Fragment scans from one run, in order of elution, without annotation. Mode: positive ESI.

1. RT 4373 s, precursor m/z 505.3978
| m/z | rel. int. |
|---|---|
| 496.7483 | 122 |
| 489.4073 | 39 |
| 488.4984 | 185 |
| 487.4187 | 999 |
| 486.5341 | 33 |
| 473.2205 | 31 |
| 470.3374 | 73 |
| 469.4970 | 111 |
| 463.4219 | 35 |
| 461.5216 | 36 |
| 460.3453 | 96 |
| 459.5502 | 51 |
| 447.3988 | 156 |
| 446.6674 | 45 |
| 445.3495 | 167 |
| 442.2839 | 35 |
| 441.3678 | 39 |
| 431.1185 | 70 |
| 417.2188 | 53 |
| 407.3268 | 36 |
| 406.2477 | 34 |
| 391.3260 | 28 |
| 387.3376 | 32 |
| 371.2952 | 69 |
| 333.1906 | 35 |
| 321.2079 | 41 |
| 295.1257 | 57 |
| 283.0779 | 99 |
| 281.1521 | 79 |
| 279.2758 | 30 |
| 253.2970 | 29 |
| 239.1546 | 38 |
| 191.1489 | 60 |
| 183.1950 | 40 |
| 147.0174 | 28 |
| 123.1606 | 53 |

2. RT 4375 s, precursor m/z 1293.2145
| m/z | rel. int. |
|---|---|
| 1278.4243 | 305 |
| 1277.3226 | 999 |
| 1276.6046 | 174 |
| 1275.2257 | 82 |
| 1261.3195 | 82 |
| 1260.4736 | 111 |
| 1259.3612 | 129 |
| 1252.5381 | 87 |
| 1250.8579 | 81 |
| 1240.0785 | 81 |
| 1239.1782 | 100 |
| 1238.0929 | 80 |
| 1235.3330 | 371 |
| 1232.4623 | 124 |
| 1225.1003 | 210 |
| 1207.5184 | 119 |
| 1193.0686 | 104 |
| 1179.2329 | 80 |
| 1165.4548 | 78 |
| 1160.8481 | 85 |
| 1110.9791 | 84 |
| 1100.1431 | 83 |
| 1089.4893 | 81 |
| 1082.9529 | 121 |
| 1066.1372 | 79 |
| 1051.1171 | 75 |
| 1043.7456 | 334 |
| 1042.9646 | 481 |
| 1042.2408 | 405 |
| 1040.9181 | 136 |
| 1007.8479 | 109 |
| 922.9773 | 84 |
| 774.8597 | 68 |
| 654.5807 | 112 |
| 621.6478 | 105 |
| 307.2030 | 94 |

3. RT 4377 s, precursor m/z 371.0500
| m/z | rel. int. |
|---|---|
| 371.0531 | 53 |
| 353.0417 | 37 |
| 329.0060 | 113 |
| 310.9957 | 94 |
| 288.2758 | 20 |
| 268.9487 | 83 |
| 260.2443 | 31 |
| 258.2280 | 22 |
| 244.2131 | 34 |
| 216.1809 | 22 |
| 195.0350 | 999 |
| 190.1661 | 20 |
| 162.1356 | 32 |
| 161.1316 | 36 |
| 159.0141 | 23 |
| 149.1318 | 24 |
| 148.1196 | 34 |
| 147.1161 | 29 |
| 136.1195 | 23 |
| 135.1165 | 39 |
| 116.9676 | 146 |
| 109.1007 | 21 |
| 95.0853 | 26 |

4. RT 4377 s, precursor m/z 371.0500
| m/z | rel. int. |
|---|---|
| 355.0627 | 227 |
| 353.1492 | 205 |
| 329.0212 | 999 |
| 314.2528 | 175 |
| 295.0440 | 117 |
| 288.2407 | 370 |
| 287.2184 | 127 |
| 274.2274 | 163 |
| 260.1878 | 292 |
| 259.1657 | 374 |
| 258.2214 | 261 |
| 257.1932 | 117 |
| 248.2809 | 99 |
| 244.1740 | 414 |
| 243.1721 | 232 |
| 234.2820 | 251 |
| 233.2027 | 189 |
| 230.1610 | 149 |
| 220.2320 | 190 |
| 216.1439 | 160 |
| 215.1507 | 111 |
| 204.1050 | 218 |
| 203.0963 | 138 |
| 195.0120 | 240 |
| 190.2161 | 160 |
| 189.1152 | 143 |
| 176.1249 | 122 |
| 175.1156 | 122 |
| 162.0887 | 239 |
| 161.0701 | 227 |
| 150.0427 | 114 |
| 149.1264 | 155 |
| 148.0480 | 129 |
| 147.0601 | 207 |
| 136.0350 | 115 |
| 135.0646 | 196 |

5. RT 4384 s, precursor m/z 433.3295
| m/z | rel. int. |
|---|---|
| 416.3652 | 27 |
| 415.3943 | 130 |
| 414.3789 | 43 |
| 373.2669 | 22 |
| 322.9011 | 173 |
| 320.9065 | 246 |
| 318.8926 | 34 |
| 307.1361 | 249 |
| 293.1013 | 296 |
| 289.0615 | 959 |
| 275.0673 | 999 |
| 210.9617 | 37 |
| 208.9819 | 23 |
| 148.9716 | 181 |
| 141.0582 | 655 |
| 127.0634 | 558 |
| 99.0892 | 133 |
| 85.1107 | 265 |

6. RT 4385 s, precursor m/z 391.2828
| m/z | rel. int. |
|---|---|
| 373.3577 | 122 |
| 279.0956 | 999 |
| 260.9707 | 207 |
| 166.9890 | 207 |
| 148.9715 | 983 |
| 113.0944 | 295 |

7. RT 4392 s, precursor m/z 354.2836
| m/z | rel. int. |
|---|---|
| 337.2177 | 308 |
| 175.0336 | 708 |
| 103.0486 | 999 |

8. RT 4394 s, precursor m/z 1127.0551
| m/z | rel. int. |
|---|---|
| 1110.2300 | 999 |
| 1109.2606 | 518 |
| 1108.3457 | 208 |
| 1092.2684 | 56 |
| 1082.1447 | 36 |
| 1067.3564 | 54 |
| 1066.5410 | 71 |
| 1042.2183 | 49 |
| 1038.4464 | 42 |
| 1028.0811 | 89 |
| 1023.9702 | 54 |
| 999.9663 | 96 |
| 995.1342 | 60 |
| 954.0044 | 69 |
| 939.8219 | 40 |
| 918.0045 | 51 |
| 903.9418 | 61 |
| 892.0615 | 36 |
| 884.1423 | 36 |
| 817.8311 | 80 |
| 713.8045 | 57 |
| 695.7277 | 62 |
| 659.8038 | 38 |
| 619.6019 | 95 |
| 577.7917 | 42 |
| 545.5699 | 70 |
| 543.6851 | 37 |
| 475.7127 | 64 |
| 421.4502 | 40 |
| 415.4470 | 60 |
| 407.3857 | 50 |
| 395.3196 | 47 |
| 381.4263 | 44 |
| 313.2769 | 68 |
| 285.3357 | 49 |
| 269.1851 | 40 |

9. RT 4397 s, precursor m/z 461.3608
| m/z | rel. int. |
|---|---|
| 443.3453 | 181 |
| 405.2909 | 50 |
| 387.1802 | 29 |
| 321.2272 | 314 |
| 307.2285 | 429 |
| 303.7981 | 26 |
| 303.1229 | 696 |
| 302.0033 | 47 |
| 289.1354 | 999 |
| 166.9832 | 28 |
| 155.1023 | 504 |
| 148.9763 | 104 |
| 141.0789 | 652 |
| 113.0717 | 40 |
| 99.1284 | 303 |
| 85.1185 | 240 |

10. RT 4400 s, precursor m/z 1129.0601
| m/z | rel. int. |
|---|---|
| 1112.1044 | 999 |
| 1111.0262 | 840 |
| 1093.5184 | 145 |
| 1076.1902 | 73 |
| 1070.0475 | 105 |
| 1069.1699 | 100 |
| 1068.0121 | 63 |
| 1066.2634 | 67 |
| 1065.2550 | 50 |
| 1041.0042 | 52 |
| 1010.6479 | 58 |
| 891.9860 | 101 |
| 887.0931 | 58 |
| 877.6682 | 243 |
| 872.9166 | 51 |
| 865.8883 | 68 |
| 855.9004 | 108 |
| 829.8505 | 101 |
| 819.9769 | 91 |
| 801.7399 | 58 |
| 717.6279 | 53 |
| 646.8802 | 71 |
| 624.8959 | 58 |
| 575.4772 | 91 |
| 547.7162 | 76 |
| 511.7852 | 51 |
| 504.1359 | 87 |
| 503.1183 | 80 |
| 430.0626 | 103 |
| 429.1373 | 364 |
| 422.2719 | 70 |
| 356.1064 | 96 |
| 355.0685 | 215 |
| 341.0177 | 95 |
| 325.0408 | 61 |
| 280.9904 | 120 |

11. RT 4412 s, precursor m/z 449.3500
| m/z | rel. int. |
|---|---|
| 433.2325 | 34 |
| 432.5279 | 85 |
| 431.3445 | 754 |
| 430.4499 | 83 |
| 413.4758 | 87 |
| 405.3508 | 22 |
| 404.2242 | 56 |
| 403.3742 | 73 |
| 392.3024 | 25 |
| 391.3205 | 96 |
| 389.2929 | 121 |
| 387.3986 | 20 |
| 386.3351 | 26 |
| 375.2947 | 50 |
| 373.3229 | 45 |
| 365.3784 | 32 |
| 361.3864 | 48 |
| 335.1714 | 21 |
| 319.2837 | 34 |
| 317.1964 | 24 |
| 309.2345 | 387 |
| 308.1329 | 273 |
| 307.1386 | 90 |
| 291.1462 | 999 |
| 290.1407 | 933 |
| 289.1066 | 407 |
| 261.2239 | 25 |
| 207.2240 | 24 |
| 171.0211 | 23 |
| 151.0102 | 44 |
| 150.0041 | 40 |
| 148.9448 | 58 |
| 143.0940 | 123 |
| 142.0909 | 645 |
| 141.0586 | 793 |
| 85.0802 | 260 |

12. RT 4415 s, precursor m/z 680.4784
| m/z | rel. int. |
|---|---|
| 663.5175 | 330 |
| 662.5033 | 999 |
| 661.7064 | 62 |
| 645.5807 | 75 |
| 644.4926 | 30 |
| 635.5896 | 45 |
| 627.4759 | 27 |
| 624.4087 | 389 |
| 623.4840 | 42 |
| 622.4056 | 42 |
| 620.6423 | 47 |
| 618.6274 | 23 |
| 617.5822 | 73 |
| 608.4608 | 41 |
| 606.6022 | 22 |
| 605.5081 | 22 |
| 599.6254 | 23 |
| 581.4659 | 36 |
| 568.4442 | 52 |
| 563.5604 | 24 |
| 550.3530 | 22 |

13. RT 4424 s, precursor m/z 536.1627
| m/z | rel. int. |
|---|---|
| 415.0348 | 198 |
| 359.0269 | 160 |
| 355.0687 | 24 |
| 344.9749 | 345 |
| 341.0164 | 79 |
| 326.9640 | 96 |
| 299.0606 | 999 |
| 283.0293 | 31 |
| 281.0500 | 780 |
| 239.0942 | 71 |
| 225.0417 | 70 |
| 223.0626 | 77 |
| 221.0835 | 135 |
| 167.0547 | 151 |
| 149.0442 | 722 |
| 147.0650 | 43 |
| 123.1166 | 25 |
| 109.1010 | 23 |
| 100.1118 | 136 |

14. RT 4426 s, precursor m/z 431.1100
| m/z | rel. int. |
|---|---|
| 361.0246 | 72 |
| 343.0139 | 40 |
| 320.9187 | 46 |
| 318.9214 | 27 |
| 316.9236 | 23 |
| 210.9491 | 182 |
| 208.9521 | 345 |
| 100.1116 | 22 |
| 98.9839 | 999 |

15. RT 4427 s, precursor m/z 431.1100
| m/z | rel. int. |
|---|---|
| 414.3400 | 47 |
| 413.2900 | 290 |
| 412.3442 | 77 |
| 395.4786 | 34 |
| 385.3730 | 33 |
| 373.3846 | 25 |
| 370.9427 | 70 |
| 343.0545 | 165 |
| 321.9458 | 63 |
| 320.9176 | 735 |
| 319.9273 | 25 |
| 318.9154 | 414 |
| 289.2271 | 23 |
| 283.0960 | 24 |
| 237.0538 | 999 |
| 210.9826 | 52 |
| 208.9071 | 65 |
| 195.0722 | 29 |
| 125.1194 | 22 |
| 100.1220 | 26 |

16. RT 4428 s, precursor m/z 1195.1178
| m/z | rel. int. |
|---|---|
| 1178.2013 | 999 |
| 1177.3026 | 175 |
| 1176.3489 | 52 |
| 1096.1123 | 39 |
| 1027.9612 | 52 |
| 1026.0317 | 24 |
| 1022.0959 | 22 |
| 959.9062 | 30 |
| 953.7548 | 24 |
| 929.9028 | 21 |
| 892.0433 | 26 |
| 885.9832 | 31 |
| 823.9081 | 28 |
| 817.8956 | 40 |
| 781.7772 | 32 |
| 755.7201 | 24 |
| 749.7942 | 51 |
| 713.6975 | 27 |
| 695.7139 | 21 |
| 687.9028 | 25 |
| 653.7856 | 29 |
| 631.6459 | 21 |
| 625.5952 | 25 |
| 613.5844 | 49 |
| 571.4675 | 22 |
| 545.5919 | 24 |
| 517.5815 | 31 |
| 483.3568 | 23 |
| 477.5175 | 48 |
| 463.4474 | 22 |
| 423.4572 | 23 |
| 409.3391 | 29 |
| 395.4146 | 30 |
| 341.2580 | 24 |
| 273.3120 | 22 |
| 271.2208 | 24 |

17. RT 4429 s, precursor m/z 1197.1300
| m/z | rel. int. |
|---|---|
| 1180.2343 | 999 |
| 1179.3087 | 442 |
| 1178.6285 | 268 |
| 1162.3253 | 41 |
| 1161.2764 | 50 |
| 1153.2356 | 34 |
| 1152.0111 | 51 |
| 1139.3647 | 29 |
| 1137.0590 | 35 |
| 1136.0211 | 48 |
| 1124.1727 | 27 |
| 1108.0962 | 33 |
| 1098.2241 | 48 |
| 1093.7595 | 30 |
| 1041.9136 | 28 |
| 955.6545 | 29 |
| 892.8737 | 44 |
| 818.9934 | 28 |
| 754.8048 | 29 |
| 668.6388 | 27 |
| 613.8060 | 46 |
| 544.6221 | 34 |
| 534.7216 | 27 |
| 532.6698 | 32 |
| 517.4585 | 30 |
| 477.5689 | 52 |
| 427.3187 | 34 |
| 422.4909 | 59 |
| 407.3450 | 35 |
| 396.4645 | 32 |
| 395.3315 | 33 |
| 345.3831 | 30 |
| 341.3633 | 28 |
| 339.3647 | 37 |
| 305.3322 | 32 |
| 271.2426 | 30 |

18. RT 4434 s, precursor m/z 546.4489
| m/z | rel. int. |
|---|---|
| 538.0192 | 25 |
| 530.1367 | 26 |
| 529.3818 | 322 |
| 528.6094 | 210 |
| 527.5924 | 32 |
| 511.4481 | 22 |
| 510.3155 | 31 |
| 490.5612 | 35 |
| 483.2953 | 23 |
| 476.7124 | 21 |
| 448.3554 | 23 |
| 447.3141 | 999 |
| 411.3710 | 22 |

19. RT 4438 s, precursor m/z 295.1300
| m/z | rel. int. |
|---|---|
| 278.1313 | 92 |
| 277.1879 | 999 |
| 276.2401 | 22 |
| 267.2542 | 60 |
| 263.2077 | 25 |
| 259.2987 | 121 |
| 253.1742 | 58 |
| 249.2711 | 78 |
| 241.1973 | 36 |
| 239.2401 | 58 |
| 238.1338 | 24 |
| 237.1149 | 302 |
| 236.1524 | 21 |
| 235.1262 | 117 |
| 221.1584 | 64 |
| 219.2657 | 28 |
| 211.1606 | 35 |
| 207.1508 | 78 |
| 197.2395 | 25 |
| 195.1880 | 44 |
| 193.1716 | 27 |
| 183.2043 | 49 |
| 181.1290 | 41 |
| 179.1549 | 70 |
| 177.0862 | 31 |
| 167.1224 | 21 |
| 165.1935 | 33 |
| 159.0917 | 42 |
| 157.1163 | 48 |
| 151.1493 | 33 |
| 149.1215 | 94 |
| 137.1069 | 46 |
| 135.1326 | 35 |
| 123.0671 | 86 |
| 109.1395 | 35 |
| 95.1086 | 21 |

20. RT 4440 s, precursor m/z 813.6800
| m/z | rel. int. |
|---|---|
| 796.6266 | 54 |
| 795.7737 | 507 |
| 794.8922 | 103 |
| 783.9332 | 25 |
| 777.9814 | 47 |
| 771.7798 | 32 |
| 767.9521 | 27 |
| 755.8644 | 26 |
| 753.8741 | 40 |
| 713.9786 | 28 |
| 628.5477 | 144 |
| 627.5338 | 27 |
| 184.0041 | 999 |

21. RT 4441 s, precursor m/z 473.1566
| m/z | rel. int. |
|---|---|
| 417.2184 | 65 |
| 361.1550 | 54 |
| 237.0821 | 352 |
| 195.0352 | 999 |
| 134.9784 | 26 |
| 116.9677 | 186 |
| 103.0752 | 54 |

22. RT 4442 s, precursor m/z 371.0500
| m/z | rel. int. |
|---|---|
| 355.7901 | 24 |
| 355.0774 | 388 |
| 354.2086 | 42 |
| 353.1772 | 335 |
| 352.3098 | 109 |
| 335.2946 | 26 |
| 329.0229 | 999 |
| 328.3442 | 32 |
| 325.2751 | 26 |
| 313.2351 | 30 |
| 311.0903 | 99 |
| 309.2691 | 27 |
| 295.0325 | 97 |
| 269.0942 | 30 |
| 268.2959 | 22 |
| 259.9990 | 20 |
| 259.1600 | 364 |
| 258.2822 | 32 |
| 253.0497 | 26 |
| 241.0746 | 144 |
| 237.0966 | 42 |
| 203.1391 | 30 |
| 194.9927 | 211 |
| 161.1370 | 37 |
| 147.0182 | 91 |
| 128.9940 | 109 |

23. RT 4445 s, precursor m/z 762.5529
| m/z | rel. int. |
|---|---|
| 607.3859 | 27 |
| 551.3257 | 114 |
| 495.2639 | 193 |
| 439.2012 | 31 |
| 185.0761 | 37 |
| 184.0724 | 999 |
| 124.9993 | 44 |
| 100.1118 | 775 |

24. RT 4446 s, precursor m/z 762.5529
| m/z | rel. int. |
|---|---|
| 745.8846 | 118 |
| 744.7714 | 110 |
| 744.0293 | 60 |
| 717.5718 | 37 |
| 702.7812 | 30 |
| 664.2910 | 60 |
| 663.4741 | 999 |
| 607.4286 | 97 |
| 577.5855 | 40 |
| 184.0452 | 260 |

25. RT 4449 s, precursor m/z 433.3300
| m/z | rel. int. |
|---|---|
| 416.2818 | 50 |
| 415.3418 | 163 |
| 375.3759 | 20 |
| 345.1717 | 21 |
| 322.9111 | 206 |
| 320.8684 | 277 |
| 318.9042 | 45 |
| 307.2173 | 215 |
| 293.1602 | 313 |
| 289.0653 | 971 |
| 275.0756 | 999 |
| 210.9246 | 27 |
| 208.9226 | 45 |
| 166.9452 | 21 |
| 148.9619 | 178 |
| 141.0964 | 657 |
| 127.0567 | 529 |
| 99.1011 | 130 |
| 85.0989 | 338 |

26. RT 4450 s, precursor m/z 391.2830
| m/z | rel. int. |
|---|---|
| 374.2140 | 23 |
| 373.2975 | 127 |
| 279.1229 | 999 |
| 261.1080 | 157 |
| 233.0906 | 21 |
| 166.9755 | 209 |
| 148.9492 | 963 |
| 113.0468 | 328 |
| 71.0967 | 119 |

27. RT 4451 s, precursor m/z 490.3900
| m/z | rel. int. |
|---|---|
| 481.7214 | 55 |
| 473.3863 | 503 |
| 472.3014 | 999 |
| 458.4727 | 39 |
| 455.2854 | 148 |
| 454.5522 | 58 |
| 445.3668 | 404 |
| 444.6745 | 47 |
| 439.4059 | 75 |
| 434.3368 | 35 |
| 433.4741 | 37 |
| 432.3695 | 108 |
| 431.3175 | 76 |
| 430.3427 | 199 |
| 428.3416 | 41 |
| 427.3636 | 124 |
| 409.2647 | 34 |
| 402.2002 | 46 |
| 395.3117 | 56 |
| 391.2397 | 540 |
| 385.1779 | 42 |
| 367.2622 | 36 |
| 362.3606 | 38 |
| 355.2016 | 35 |
| 318.2162 | 36 |
| 313.3678 | 37 |
| 309.1610 | 39 |
| 307.2202 | 36 |
| 290.1928 | 40 |
| 277.1428 | 43 |
| 179.1493 | 36 |
| 171.1180 | 43 |
| 169.1081 | 34 |
| 165.0493 | 35 |
| 149.0853 | 49 |
| 113.0580 | 36 |

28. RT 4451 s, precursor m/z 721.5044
| m/z | rel. int. |
|---|---|
| 639.9987 | 46 |
| 625.9051 | 56 |
| 483.2853 | 56 |
| 435.0732 | 47 |
| 250.1532 | 45 |
| 218.0847 | 50 |
| 185.0763 | 187 |
| 184.0725 | 999 |
| 163.9631 | 48 |
| 139.0769 | 46 |
| 127.8897 | 55 |
| 100.1117 | 131 |

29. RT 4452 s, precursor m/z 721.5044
| m/z | rel. int. |
|---|---|
| 704.8375 | 380 |
| 703.7761 | 999 |
| 702.9578 | 141 |
| 691.4734 | 38 |
| 687.6570 | 55 |
| 686.4802 | 46 |
| 685.6260 | 74 |
| 676.7015 | 52 |
| 675.7150 | 88 |
| 671.8126 | 56 |
| 665.6260 | 107 |
| 664.8188 | 76 |
| 663.5605 | 189 |
| 661.5577 | 489 |
| 647.5809 | 90 |
| 645.5399 | 56 |
| 643.6865 | 43 |
| 633.4082 | 83 |
| 621.6597 | 56 |
| 609.6891 | 44 |
| 595.3890 | 69 |
| 591.4453 | 61 |
| 575.2859 | 41 |
| 573.5214 | 48 |
| 547.5067 | 37 |
| 517.5493 | 81 |
| 489.1085 | 46 |
| 469.3872 | 77 |
| 463.6514 | 43 |
| 459.3310 | 40 |
| 449.5423 | 63 |
| 443.3154 | 53 |
| 432.4735 | 45 |
| 409.4066 | 61 |
| 239.3018 | 41 |
| 184.0549 | 144 |

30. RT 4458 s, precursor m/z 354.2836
| m/z | rel. int. |
|---|---|
| 337.2640 | 280 |
| 175.0758 | 673 |
| 103.0493 | 999 |

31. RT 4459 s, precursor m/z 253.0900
| m/z | rel. int. |
|---|---|
| 235.1764 | 572 |
| 217.2131 | 96 |
| 211.0151 | 999 |
| 207.1145 | 76 |
| 196.1571 | 21 |
| 195.1560 | 127 |
| 193.1083 | 147 |
| 189.1930 | 31 |
| 179.1724 | 26 |
| 177.1371 | 23 |
| 175.0943 | 22 |
| 168.9364 | 87 |
| 151.1763 | 31 |
| 141.1561 | 27 |
| 137.1418 | 26 |
| 123.1329 | 22 |
| 111.0527 | 20 |

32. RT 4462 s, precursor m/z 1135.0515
| m/z | rel. int. |
|---|---|
| 1118.0983 | 68 |
| 1117.1754 | 127 |
| 1116.4382 | 58 |
| 889.9537 | 137 |
| 861.8459 | 999 |
| 834.6206 | 22 |
| 833.8312 | 607 |

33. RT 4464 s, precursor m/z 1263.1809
| m/z | rel. int. |
|---|---|
| 1246.3113 | 999 |
| 1245.2155 | 182 |
| 1232.9115 | 32 |
| 1205.5162 | 28 |
| 1164.2256 | 97 |
| 1038.0586 | 23 |
| 1036.1523 | 37 |
| 1022.0938 | 28 |
| 954.0889 | 70 |
| 918.1627 | 26 |
| 885.8842 | 55 |
| 871.9087 | 36 |
| 809.2762 | 23 |
| 789.8052 | 31 |
| 749.8059 | 27 |
| 721.9182 | 31 |
| 695.8180 | 26 |
| 681.6630 | 62 |
| 667.6476 | 33 |
| 657.6420 | 36 |
| 619.8345 | 34 |
| 613.6614 | 69 |
| 599.5879 | 65 |
| 545.6550 | 38 |
| 521.6436 | 28 |
| 517.5599 | 32 |
| 477.5569 | 38 |
| 439.4043 | 23 |
| 423.4678 | 43 |
| 421.4728 | 31 |
| 413.4449 | 24 |
| 395.4387 | 39 |
| 381.3895 | 54 |
| 353.4269 | 26 |
| 347.2783 | 24 |
| 319.3082 | 27 |

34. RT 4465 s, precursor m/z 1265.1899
| m/z | rel. int. |
|---|---|
| 1248.2345 | 999 |
| 1247.3956 | 190 |
| 1246.3513 | 33 |
| 1229.6095 | 31 |
| 1221.4890 | 29 |
| 1205.4374 | 33 |
| 1180.1754 | 23 |
| 1166.2023 | 44 |
| 1092.6094 | 23 |
| 1091.9092 | 47 |
| 1009.7950 | 34 |
| 901.9075 | 34 |
| 887.9575 | 24 |
| 873.9813 | 26 |
| 777.8239 | 24 |
| 751.7733 | 42 |
| 713.2997 | 30 |
| 681.6758 | 39 |
| 668.8894 | 26 |
| 645.7585 | 30 |
| 614.7095 | 38 |
| 600.5339 | 23 |
| 552.5875 | 27 |
| 546.5241 | 30 |
| 531.6964 | 33 |
| 491.3747 | 23 |
| 478.5674 | 30 |
| 463.4327 | 32 |
| 437.5155 | 27 |
| 410.4220 | 31 |
| 409.2419 | 38 |
| 383.3791 | 36 |
| 341.3423 | 29 |
| 311.1025 | 23 |
| 287.1388 | 27 |
| 273.2425 | 24 |

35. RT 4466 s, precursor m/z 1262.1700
| m/z | rel. int. |
|---|---|
| 1246.5210 | 31 |
| 1244.4465 | 999 |
| 1243.3768 | 51 |
| 1234.4857 | 62 |
| 1231.9939 | 197 |
| 1227.3344 | 86 |
| 1226.2535 | 31 |
| 1218.5757 | 61 |
| 1216.6884 | 153 |
| 1203.8868 | 54 |
| 1202.2202 | 46 |
| 1200.3016 | 69 |
| 1188.1813 | 47 |
| 1184.2821 | 44 |
| 1180.3279 | 57 |
| 1174.4700 | 73 |
| 1164.2565 | 71 |
| 1160.4258 | 43 |
| 1116.0280 | 45 |
| 1111.9650 | 70 |
| 1109.4827 | 33 |
| 1100.1367 | 35 |
| 1070.4869 | 41 |
| 1065.8309 | 45 |
| 1062.1792 | 42 |
| 1025.7943 | 41 |
| 1010.3107 | 30 |
| 1009.2615 | 33 |
| 1007.6110 | 61 |
| 989.9127 | 33 |
| 979.8169 | 35 |
| 868.0735 | 35 |
| 830.5310 | 34 |
| 703.7570 | 34 |
| 699.6283 | 32 |
| 307.1966 | 43 |

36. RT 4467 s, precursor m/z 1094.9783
| m/z | rel. int. |
|---|---|
| 1078.1912 | 214 |
| 1077.1843 | 999 |
| 1076.1371 | 387 |
| 1059.8683 | 37 |
| 1059.2263 | 67 |
| 1053.1639 | 75 |
| 1051.1376 | 55 |
| 1049.1862 | 101 |
| 1040.3607 | 39 |
| 1037.4474 | 35 |
| 1036.1989 | 36 |
| 1035.2546 | 139 |
| 1034.2898 | 46 |
| 1026.4220 | 48 |
| 1024.1984 | 32 |
| 1019.1130 | 40 |
| 1006.9062 | 58 |
| 985.7408 | 34 |
| 956.8164 | 63 |
| 949.8282 | 30 |
| 927.0822 | 38 |
| 910.1528 | 37 |
| 885.1545 | 36 |
| 822.7108 | 47 |
| 773.8191 | 93 |
| 757.3110 | 42 |
| 738.5439 | 34 |
| 737.7614 | 53 |
| 731.7253 | 37 |
| 728.4691 | 37 |
| 660.7251 | 49 |
| 643.5643 | 33 |
| 617.5701 | 41 |
| 616.6188 | 58 |
| 575.3549 | 35 |
| 444.0515 | 32 |

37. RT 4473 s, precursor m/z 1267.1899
| m/z | rel. int. |
|---|---|
| 1251.6144 | 89 |
| 1250.3066 | 999 |
| 1249.3282 | 903 |
| 1248.5531 | 234 |
| 1232.1511 | 133 |
| 1231.1781 | 247 |
| 1222.4164 | 135 |
| 1221.7341 | 65 |
| 1220.3860 | 70 |
| 1212.2030 | 58 |
| 1209.2238 | 100 |
| 1208.4863 | 58 |
| 1207.2875 | 106 |
| 1206.6630 | 125 |
| 1204.2328 | 68 |
| 1179.1110 | 73 |
| 1168.3246 | 86 |
| 1153.3568 | 63 |
| 1094.1903 | 78 |
| 1079.1263 | 66 |
| 1046.2250 | 75 |
| 957.1184 | 60 |
| 946.8694 | 85 |
| 875.1447 | 99 |
| 851.9054 | 70 |
| 843.7943 | 64 |
| 819.8253 | 65 |
| 776.7990 | 95 |
| 706.6433 | 67 |
| 589.4905 | 74 |
| 562.5691 | 62 |
| 528.5111 | 61 |
| 517.4453 | 58 |
| 328.2397 | 61 |
| 303.3405 | 71 |
| 297.2697 | 104 |

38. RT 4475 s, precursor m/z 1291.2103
| m/z | rel. int. |
|---|---|
| 1274.4456 | 36 |
| 1273.3990 | 999 |
| 1272.7037 | 160 |
| 1259.4100 | 131 |
| 1257.1680 | 34 |
| 1255.2585 | 141 |
| 1250.4692 | 71 |
| 1249.3582 | 49 |
| 1232.6219 | 115 |
| 1231.3726 | 251 |
| 1229.1676 | 53 |
| 1228.5254 | 59 |
| 1219.3867 | 96 |
| 1217.9305 | 86 |
| 1215.1144 | 58 |
| 1203.2488 | 57 |
| 1201.4445 | 53 |
| 1199.3245 | 52 |
| 1137.4246 | 101 |
| 1105.2389 | 36 |
| 1101.2471 | 57 |
| 1072.4744 | 48 |
| 1032.1365 | 43 |
| 1020.5116 | 78 |
| 1006.7213 | 50 |
| 962.0706 | 42 |
| 882.1422 | 40 |
| 873.8883 | 49 |
| 841.0520 | 86 |
| 836.7533 | 47 |
| 829.0426 | 56 |
| 827.0934 | 45 |
| 599.4688 | 44 |
| 476.0899 | 40 |
| 394.4803 | 35 |
| 378.3481 | 40 |

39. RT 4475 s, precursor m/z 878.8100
| m/z | rel. int. |
|---|---|
| 607.5560 | 28 |
| 605.5444 | 848 |
| 604.5353 | 268 |
| 603.5356 | 50 |
| 580.5366 | 30 |
| 579.5270 | 999 |
| 578.5203 | 535 |
| 577.5154 | 749 |
| 576.5049 | 49 |
| 551.5081 | 25 |
| 414.7010 | 25 |
| 313.2717 | 32 |
| 267.2662 | 26 |
| 266.2551 | 89 |
| 265.2512 | 213 |
| 248.2446 | 26 |
| 247.2419 | 41 |
| 240.2396 | 51 |
| 239.2363 | 97 |
| 221.2229 | 26 |
| 184.0724 | 317 |
| 165.1623 | 34 |
| 149.1318 | 56 |
| 137.1319 | 57 |
| 135.1165 | 128 |
| 123.1161 | 132 |
| 122.1036 | 27 |
| 121.1009 | 132 |
| 111.1167 | 49 |
| 110.1037 | 33 |
| 109.1009 | 212 |
| 100.1120 | 49 |
| 97.1009 | 142 |
| 96.0884 | 27 |
| 95.0853 | 286 |
| 93.0697 | 44 |

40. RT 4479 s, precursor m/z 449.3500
| m/z | rel. int. |
|---|---|
| 433.2658 | 73 |
| 432.4044 | 104 |
| 431.4257 | 694 |
| 430.5008 | 69 |
| 413.4884 | 78 |
| 404.3763 | 32 |
| 403.4019 | 48 |
| 391.3716 | 95 |
| 389.2640 | 155 |
| 386.3096 | 23 |
| 375.3115 | 41 |
| 361.4049 | 39 |
| 349.1788 | 20 |
| 337.3525 | 21 |
| 319.2774 | 22 |
| 309.2025 | 376 |
| 308.2167 | 313 |
| 307.1749 | 114 |
| 305.2719 | 31 |
| 292.0974 | 29 |
| 291.1670 | 959 |
| 290.1848 | 999 |
| 289.2239 | 316 |
| 288.3359 | 54 |
| 150.9716 | 20 |
| 150.0280 | 37 |
| 149.0382 | 68 |
| 143.1017 | 172 |
| 142.1224 | 604 |
| 141.0597 | 791 |
| 99.1020 | 200 |

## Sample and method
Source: Mus musculus
MS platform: LTQ Orbitrap Velos
Study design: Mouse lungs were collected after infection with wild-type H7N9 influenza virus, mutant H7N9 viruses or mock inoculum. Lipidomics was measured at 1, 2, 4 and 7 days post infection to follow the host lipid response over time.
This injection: time: 2 days; method: lipidomics LC-MS/MS positive mode, LTQ Orbitrap Velos; material: lung
Study: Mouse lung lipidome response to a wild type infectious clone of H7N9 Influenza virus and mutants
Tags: omics, lipidomics, H7N9
Accession: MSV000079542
